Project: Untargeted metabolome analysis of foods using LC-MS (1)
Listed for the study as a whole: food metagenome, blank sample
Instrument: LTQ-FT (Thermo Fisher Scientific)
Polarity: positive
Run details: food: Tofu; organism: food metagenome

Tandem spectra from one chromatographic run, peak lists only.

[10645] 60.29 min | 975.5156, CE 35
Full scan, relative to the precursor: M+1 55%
705.732:999 320.977:580 801.147:559 439.516:473 422.178:419 457.305:405 658.129:391 642.763:365

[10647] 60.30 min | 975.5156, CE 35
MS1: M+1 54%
813.323:999 633.258:865 597.396:717 812.548:607 614.335:533 615.430:512 457.475:505 951.873:469 942.321:427 338.903:399 952.556:394 950.143:377 955.159:376 632.146:373 957.797:257 799.203:244 631.492:227 783.633:192 613.274:168 956.070:156 455.473:138 420.205:126

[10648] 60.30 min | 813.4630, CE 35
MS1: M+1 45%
615.461:999 457.416:848 439.427:639 614.806:351 421.399:349 597.368:330 633.136:170 579.312:134 596.345:117 438.310:97 311.257:89 455.207:87 437.477:69 599.588:62 631.984:59 613.404:53 698.646:45 351.222:37 487.062:35 263.143:34 601.285:32 277.243:30

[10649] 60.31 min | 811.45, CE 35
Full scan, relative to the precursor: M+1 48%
595.235:999 437.234:966 613.220:956 455.357:774 631.065:259 419.438:221 793.400:91 649.111:78 567.491:65 379.436:61 297.105:60 361.279:57 351.166:45 577.503:39 804.328:36 275.313:33 775.145:33 261.190:31 243.124:24 311.051:23

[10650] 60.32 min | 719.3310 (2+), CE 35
683.536:999 576.237:972 704.389:820 994.874:417 902.371:412 702.042:381 490.401:272 700.173:247 686.984:218 632.380:209 652.252:203 513.268:200 331.011:191 833.581:186 666.413:186 931.303:182 736.282:160 688.491:135 756.945:126 769.456:108 566.788:82 577.167:74

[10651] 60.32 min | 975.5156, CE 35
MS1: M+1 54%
615.613:999 440.457:667 507.509:584 616.483:460 457.333:363 815.171:363 617.201:337 350.814:319 789.198:286 421.408:275 720.137:263 598.499:163 632.804:84

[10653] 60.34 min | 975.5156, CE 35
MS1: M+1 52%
633.037:999 457.205:516 439.400:476 421.364:409 615.461:339 341.690:248 651.222:246 579.366:187 799.240:164 645.184:123 474.854:120 811.603:101 652.780:91 381.221:85 827.180:72 365.427:71 597.719:58 436.963:51

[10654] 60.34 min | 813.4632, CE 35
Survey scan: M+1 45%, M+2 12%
615.272:999 439.365:681 457.467:679 597.435:374 614.169:303 421.412:205 633.042:193 438.459:128 579.481:94 381.219:68 596.251:55 437.328:51 403.331:49 487.253:41 320.745:39 475.123:34 632.042:32 567.466:32 427.341:30 357.311:29 263.078:26 399.380:24

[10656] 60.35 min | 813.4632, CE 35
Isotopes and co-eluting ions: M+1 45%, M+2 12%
615.297:999 457.331:755 616.439:476 458.372:295 598.348:280 439.345:199 440.410:173 597.167:173 421.356:135 634.182:131 633.173:129 422.483:98 796.395:64 767.626:62 575.719:43 339.130:42 558.831:34 364.392:30 652.066:28 403.169:28 411.713:27 438.472:27

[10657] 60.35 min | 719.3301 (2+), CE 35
750.935:999 807.170:477 795.157:423 440.456:383 701.902:354 689.092:289 689.747:269 1064.037:260 297.376:253 806.525:236 872.231:195 667.193:185 562.555:151 981.121:145 345.143:142 676.339:138 691.587:107 1209.713:106 627.567:84 341.260:78 717.761:76 569.653:72

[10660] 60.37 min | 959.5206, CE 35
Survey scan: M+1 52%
899.764:999 485.309:761 900.603:512 797.242:398 941.386:175 615.488:169 927.617:169 648.472:161 782.647:118 503.115:101 471.279:76 457.472:74 501.438:57 950.233:53

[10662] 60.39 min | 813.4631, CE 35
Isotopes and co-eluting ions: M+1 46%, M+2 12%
615.236:999 457.251:798 458.276:685 439.411:652 616.338:647 598.459:310 597.533:243 633.180:203 440.541:192 580.365:172 422.502:96 780.847:93 579.482:80 227.111:76 547.264:48 404.765:43 366.291:41 637.322:39 403.498:34 488.342:34 634.114:32 381.246:32

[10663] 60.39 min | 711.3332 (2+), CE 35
442.779:999 844.737:724 573.944:347 308.884:322 692.310:297 668.133:294 637.726:293 451.196:280 693.554:279 454.445:256 621.460:221 569.957:213 559.071:204 981.702:201 288.208:200 629.842:195 263.043:194 483.252:165 1212.914:148 1339.004:146 630.525:128 519.510:122

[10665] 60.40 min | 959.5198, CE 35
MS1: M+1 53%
900.121:999 899.456:909 485.354:478 900.745:452 457.462:285 578.678:182 839.419:172 695.350:164 617.167:140 679.369:139 927.451:133 952.767:113 629.473:100 269.017:94 591.532:80 534.497:80 443.182:73 923.446:73 797.731:53

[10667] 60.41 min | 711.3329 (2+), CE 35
666.022:999 860.984:750 692.830:628 607.675:570 869.587:449 604.098:353 506.807:344 473.329:305 535.390:289 1243.811:252 653.560:246 675.344:231 442.704:213 740.703:189 426.331:163 863.542:155 680.495:153 299.378:140 530.413:133 316.522:110 525.645:103 350.254:102

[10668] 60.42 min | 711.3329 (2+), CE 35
852.913:999 883.259:814 680.955:737 693.467:489 553.673:287 367.833:239 850.898:207 920.503:201 540.371:190 463.748:188 917.558:177 675.811:170 692.077:167 593.023:139 438.426:122 532.640:120 507.282:117 599.369:108 539.634:96 466.342:94 284.949:88 838.047:66

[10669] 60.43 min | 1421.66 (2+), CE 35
1948.902:999 1947.670:859 1973.554:789 1988.569:670 1190.040:595 1964.248:371 1900.580:305 1979.962:263 1985.049:247 1938.727:212 1996.367:211 1995.357:198 1090.049:195 1953.332:178 1972.274:147 1911.735:146 1290.038:144 1897.551:142 1852.665:129 1999.788:126 1904.162:110 1928.828:102

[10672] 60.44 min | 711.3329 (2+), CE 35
782.187:999 693.458:808 767.257:789 361.275:555 638.253:546 443.482:316 964.248:267

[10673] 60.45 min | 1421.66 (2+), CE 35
1994.625:999 1974.078:640 1975.813:525 1887.558:394 1961.297:294 1980.737:280 1857.800:247 1990.376:182 1950.402:170 1981.820:166 1938.803:164 1999.223:151 1956.834:148 1959.731:124 1190.067:107 1927.352:102 1878.909:93 1978.529:87 1850.787:83 1945.438:83 1930.222:80 1998.216:64

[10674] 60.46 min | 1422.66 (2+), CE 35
1992.370:999 1968.517:278 1962.673:258 1983.034:128 1956.950:117 1973.735:109 1937.967:103 1985.226:100 1945.020:87 1997.859:67 1947.384:60 1940.000:60 1989.337:55 1993.769:46 1976.856:41 1932.823:41 1980.330:39 1928.890:35 1953.228:34 1920.482:32 1991.055:32 1979.354:30

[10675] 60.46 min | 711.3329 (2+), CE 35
599.437:999 693.719:600 737.470:502 1064.058:339 1084.062:334 535.521:326 206.754:314 899.285:260 227.081:251 377.221:212 387.266:206 846.454:204 758.484:204 317.593:203 579.470:202 623.650:199 760.221:189 462.691:166 678.146:163 630.245:154 461.172:127 701.882:112

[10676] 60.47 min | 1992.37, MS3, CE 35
1972.336:999 1842.431:160 1922.812:95 1843.871:84 1982.891:66 1952.135:61 1956.961:60 1944.508:46 1759.820:39 1987.593:31 1977.495:31 1853.984:28 1886.586:24 1913.104:24 1970.133:21 1969.356:20

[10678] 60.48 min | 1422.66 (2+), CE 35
1983.197:999 1978.581:183 1904.526:139 1988.125:125 1946.777:82 1953.968:81 1956.547:79 1979.786:69 1957.500:59 1969.062:43 1970.566:40 1962.993:29 1290.008:25 1189.829:24

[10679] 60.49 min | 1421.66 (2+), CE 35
1968.557:999 1973.652:933 1290.092:734 1945.857:567 1949.255:523 1955.114:508 1954.298:424 1940.672:396 1078.039:355 1870.566:341 1944.571:328 1190.004:322 1983.259:289 1969.296:232 1977.977:201 1915.748:199 1702.879:196 1980.822:191 1814.537:167 1962.112:155 1828.575:154 1178.062:133

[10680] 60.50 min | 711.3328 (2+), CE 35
693.355:999 761.481:887 694.676:816 599.844:811 661.370:431 552.289:425 337.336:326 680.757:296 424.233:273 436.183:260 737.356:259 463.109:231 313.541:226 549.177:199 1125.990:197 780.096:178 657.230:146 679.977:140 626.839:135 547.516:124 423.220:92

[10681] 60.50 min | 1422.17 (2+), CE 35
1998.941:999 1992.183:354 1921.670:188 1996.136:173 1956.698:147 1984.439:136 1781.767:88 1917.604:69 1830.071:69 1189.988:52 1962.856:49 1801.926:46 1938.367:45 1953.645:41 1954.667:33 1960.891:26 1999.821:26 654.039:20

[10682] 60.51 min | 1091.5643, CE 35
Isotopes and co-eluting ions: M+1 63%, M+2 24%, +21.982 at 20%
1047.025:999 988.542:588 614.543:378

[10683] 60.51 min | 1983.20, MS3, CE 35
1954.412:999 1935.509:993 1926.326:751 1915.629:662 1960.423:636 1963.748:608 1826.313:569 1956.647:517 1974.315:476 1931.913:378 1892.928:319 1946.113:193 1966.027:158 1854.390:155 1955.534:138 1962.682:133 1805.060:124 1875.407:110 1971.921:96 1890.263:78 1939.906:76 1795.959:67

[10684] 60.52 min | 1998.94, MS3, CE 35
1948.032:999 1989.827:355 1941.537:316 1985.264:219 1996.905:165 1964.023:155 1928.840:138 1959.928:132 1936.605:97 1910.614:93 1913.682:78 1866.932:73 1986.841:64 1879.342:60 1991.077:59 1920.087:53 1915.994:48 1957.583:45 1960.851:44 1951.853:42 1944.532:37 1872.175:35

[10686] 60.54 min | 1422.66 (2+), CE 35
1957.625:999 1986.889:310 1983.075:236 1998.126:132 1973.921:100 1937.669:69 1919.347:65 1982.374:50 1977.508:35 1979.308:28 1190.456:26 1944.182:24 1996.167:22 1965.707:22 1981.418:21 1987.656:20

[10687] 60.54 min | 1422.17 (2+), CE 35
1995.046:999 1990.434:941 1941.651:697 1984.646:650 1992.466:376 1937.135:376 1944.112:357 1976.316:346 1934.193:300 1890.568:278 1997.333:227 1983.906:221 1974.966:140 1880.376:123 1965.888:106 1977.243:90 1921.404:76 1998.940:71 1987.805:67 1907.429:64 1973.980:57 1964.581:56

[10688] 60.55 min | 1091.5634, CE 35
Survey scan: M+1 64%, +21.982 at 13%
1077.763:999 1028.336:900 748.710:598

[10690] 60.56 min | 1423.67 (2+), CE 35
1976.703:999 1943.845:345 1959.919:281 1958.276:255 1875.417:123 1986.669:108 1944.979:97 1969.485:84 1912.550:64 1973.002:63 1890.265:54 1982.198:39 1846.487:36 1975.485:34 1931.016:32 1942.165:31 1952.589:22 1970.349:21

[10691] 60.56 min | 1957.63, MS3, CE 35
1870.004:999 1906.440:426 1926.981:362 1925.646:345 1927.826:316 1862.638:301 1915.549:279 1919.223:220 1904.066:211 1923.026:196 1920.317:193 1913.982:171 1950.977:143 1741.385:123 1923.738:119 1902.635:103 1841.704:72 1930.606:70 1874.066:69 1764.094:68 1864.578:68 860.220:61

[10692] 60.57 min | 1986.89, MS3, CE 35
1953.984:999 1960.391:681 1901.163:371 1832.179:282 1920.146:256 1981.279:243 1953.225:203 1982.993:154 1852.267:152 1864.714:146 1949.827:145 1837.847:140 1984.808:123 1882.715:86 1927.196:85 1962.497:82 1971.982:81 1930.275:81 1971.174:81 1932.695:79 1888.057:77 1878.858:76

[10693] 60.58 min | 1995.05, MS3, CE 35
1991.123:999 1964.195:540 1975.491:367 1948.233:172 1940.656:135 1933.186:135 1853.491:115 1981.271:100 1951.843:64 1988.531:63 1961.698:52 1916.994:46 1913.543:39 1898.932:36 1956.330:28 1970.628:23 1943.192:22

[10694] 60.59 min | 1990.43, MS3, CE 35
1960.111:999 1903.266:667 1961.808:565 1973.224:394 1915.863:378 1979.289:242 1981.560:233 1872.273:230 1960.769:99 1968.455:96 1974.101:92 1986.230:91 1933.084:88 1963.813:87 1983.101:80 1927.854:73 1877.796:55 1962.985:52 1967.684:50 1964.570:50 1985.122:50 1912.946:47

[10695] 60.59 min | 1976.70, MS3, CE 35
1848.067:999 1878.851:643 1954.513:590 1939.868:492 1915.101:297 1972.291:291 1968.967:228 1918.438:223 1965.432:200 1832.789:162 1869.808:147 1963.535:116 1872.200:95 1938.888:61 1946.987:57 751.113:55 1957.286:46 1971.021:39 1922.081:35 1907.502:33 1817.608:30 1934.473:26

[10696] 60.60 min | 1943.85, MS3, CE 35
1923.312:999 1806.571:483 1927.602:293 1908.173:267 1862.109:234 1831.002:220 1932.044:191 1905.032:157 1930.618:145 1914.923:132 1917.495:117 1870.897:105 1878.748:91 1894.843:86 1903.615:80 1918.379:80 1935.061:64 1896.370:58 1935.774:57 1846.644:46 1866.942:40 1916.175:32

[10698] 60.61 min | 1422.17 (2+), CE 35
1957.423:999 1963.772:917 1982.931:732 1971.126:705 1960.732:644 1985.429:542 1190.191:537 1289.919:513 1987.213:431 1944.050:406 1990.572:356 1956.004:344 1968.102:273 1966.228:261 1804.803:242 1931.682:232 1984.786:230 1941.373:223 1971.759:223 1906.743:211 1997.724:207 1953.623:171

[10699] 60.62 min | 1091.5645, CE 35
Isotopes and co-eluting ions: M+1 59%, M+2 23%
1047.530:999

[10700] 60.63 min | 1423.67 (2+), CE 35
1994.811:999 1951.301:603 1998.427:494 1997.400:195 1990.967:170 1939.588:160 1937.197:149 1992.392:148 1999.349:91 1919.611:90 1973.847:88 1972.475:79 1988.440:78 1879.744:77 1960.459:66 1955.998:63 1850.416:45 1942.306:43 1995.618:42 1253.110:34 1929.753:27 1909.907:26

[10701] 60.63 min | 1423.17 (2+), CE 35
1927.851:999 1929.154:239 1960.443:180 1909.546:179 1991.219:128 1948.823:122 1964.284:117 1903.654:112 1984.365:91 1940.699:91 1855.691:88 1997.036:82 1861.382:64 1934.004:63 1981.288:47 1957.900:46 1982.495:41 1918.247:40 1852.547:39 1929.841:32 1977.488:31 1979.841:30

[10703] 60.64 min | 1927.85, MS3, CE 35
1889.983:999 1920.487:714 1901.212:470 1799.256:450 1925.394:417 1870.726:330 1791.657:313 1869.405:310 1903.598:307 1877.183:265 1812.685:247 1824.209:186 1891.915:184 1711.853:173 1875.234:165 1882.086:157 1727.272:143 1845.128:138 1807.418:124 1906.765:118 1591.832:84 1914.234:84

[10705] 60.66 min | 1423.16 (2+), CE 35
1961.855:999 1964.534:378 1948.678:195 1967.113:164 1899.895:163 1954.068:124 1988.700:100 1896.404:96 1933.214:76 1910.792:74 1982.241:58 1900.719:55 1956.137:52 1970.306:51 1975.850:49 1997.953:41 1995.874:39 1959.317:36 1984.125:34 1943.518:33 1860.249:30 1987.526:29

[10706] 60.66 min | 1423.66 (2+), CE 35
1942.430:999 1982.741:552 1978.233:481 1963.794:401 1974.752:210 1957.773:189 1884.141:166 1981.514:124 1960.753:105 1926.672:72 1996.200:61 1988.596:53 1916.076:46 1972.501:40 1946.943:37 1951.235:36 1936.991:34 1969.009:31 1961.820:30 1990.293:29 1880.697:26 1983.642:25

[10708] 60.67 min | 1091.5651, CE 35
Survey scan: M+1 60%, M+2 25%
414.613:999 647.265:714

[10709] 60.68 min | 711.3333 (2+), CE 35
1212.082:999 650.602:757 606.443:678 382.155:652 290.065:559 1025.646:403 487.145:351 956.965:299 464.584:222

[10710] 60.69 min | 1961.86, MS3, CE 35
1949.929:999 1957.353:434 1936.039:422 1798.211:334 1859.147:289 1904.904:266 1792.184:227 1916.347:210 1953.178:160 1838.276:149 1879.459:116 1903.728:90 1928.091:70 1862.398:70 1922.983:61 1669.730:45 1864.292:42 1788.497:41 1918.414:41 1917.367:39 1884.017:35 1775.164:32

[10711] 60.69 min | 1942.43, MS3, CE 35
1927.018:999 1880.873:625 1921.287:568 1900.894:541 1916.687:470 1874.771:458 1849.276:373 1898.756:341 1914.477:335 1810.373:263 1924.620:254 1932.300:216 1888.286:196 1910.992:184 1857.935:170 1903.357:138 1869.560:122 1932.971:111 1935.388:71 1895.604:64 1864.071:63 1923.172:55

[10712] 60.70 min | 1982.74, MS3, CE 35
1898.149:999 1976.524:970 1896.697:782 1980.535:734 1936.587:614 1970.998:536 1972.655:530 1938.239:502 1942.757:431 1906.992:392 1863.201:334 1920.599:330 1915.138:325 1963.401:247 1841.557:185 1865.261:182 1944.043:151 1911.444:150 1924.951:121 1853.738:98 1942.040:77 1816.393:69

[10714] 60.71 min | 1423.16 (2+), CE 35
1996.215:999 1955.769:901 1984.235:673 1893.351:596 1871.020:558 1989.683:557 1869.648:437 1945.666:408 1930.045:389 1966.739:375 1950.046:296 1854.895:260 1999.760:220 1985.171:158 1989.058:136 1992.302:130 1975.955:114 1928.538:100 1935.939:94 1882.117:87 1922.396:86 1951.858:85

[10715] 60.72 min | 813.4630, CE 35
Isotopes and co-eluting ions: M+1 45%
615.272:999 457.306:510 439.370:398 421.375:332 579.285:170 597.640:137 633.026:127 393.432:93 633.637:72 259.254:44 403.481:42 525.279:40 261.245:38 243.240:37 333.301:35 636.977:34

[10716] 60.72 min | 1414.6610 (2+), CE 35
1995.709:999 1989.118:245 1998.272:197 1924.475:192 1866.986:179 1899.175:103 1947.793:99 1895.481:98 1918.438:87 1979.268:86 1977.713:76 1941.734:70 1788.807:63 1954.155:58 1940.991:52 1881.702:49 1945.645:44 1958.863:39 1980.735:36 1950.586:35 1988.161:33 1885.454:30

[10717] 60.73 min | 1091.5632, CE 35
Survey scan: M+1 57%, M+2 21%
947.022:999 705.032:472

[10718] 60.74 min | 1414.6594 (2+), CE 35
1962.512:999 1881.073:988 1993.019:887 1887.947:746 1976.414:382 1928.571:290 1998.120:273 1979.062:263 1961.429:253 1916.426:252 1845.104:216 1963.523:187 1830.359:165 1985.541:136 1894.730:136 1910.292:135 1972.555:122 1896.230:98 1879.490:91 1982.390:85 1978.398:83 1796.279:80

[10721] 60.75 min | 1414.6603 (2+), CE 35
1979.844:999 1977.379:520 1954.833:471 1989.359:452 1982.718:215 1990.098:188 1964.304:159 1974.222:119 1953.782:118 1854.224:93 1982.000:88 1960.456:86 1985.056:79 1946.312:63 911.028:59 1998.806:56 1948.379:52 1939.852:49 1912.709:45 1961.172:45 1967.887:41 1927.876:38

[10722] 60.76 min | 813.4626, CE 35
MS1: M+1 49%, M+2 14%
615.295:999 457.371:693 439.374:653 597.250:292 579.441:274 633.206:257 421.288:133 650.749:64 351.261:54 569.631:48 411.673:46 443.851:45 587.932:42 555.498:38 277.097:35 419.306:34 405.469:33 399.230:32 710.453:28 448.915:23 231.274:22 403.451:21

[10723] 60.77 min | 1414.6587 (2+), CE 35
1950.232:999 1980.925:831 1988.731:747 1979.280:736 1929.215:711 1972.565:452 1995.731:378 1937.198:270 1911.455:185 1907.953:107 1976.792:101 1921.005:97 1960.550:88 1951.004:83 1926.026:77 1955.940:71 1993.885:62 1985.182:62 1901.956:52 1949.073:48 1991.346:44 1953.020:44

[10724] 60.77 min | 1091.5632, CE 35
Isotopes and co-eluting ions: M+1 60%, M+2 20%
1020.315:999

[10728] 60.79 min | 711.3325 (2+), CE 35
580.006:999 420.253:900 1368.972:790 381.576:551 552.362:497 949.427:476 619.463:460 959.089:453 643.370:349

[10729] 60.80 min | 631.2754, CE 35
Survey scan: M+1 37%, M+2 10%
599.242:999

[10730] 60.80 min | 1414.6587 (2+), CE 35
1967.565:999 1992.880:475 1973.458:221 1958.493:63 1933.030:54 1935.830:49 1965.027:49 1977.635:43 1988.760:24
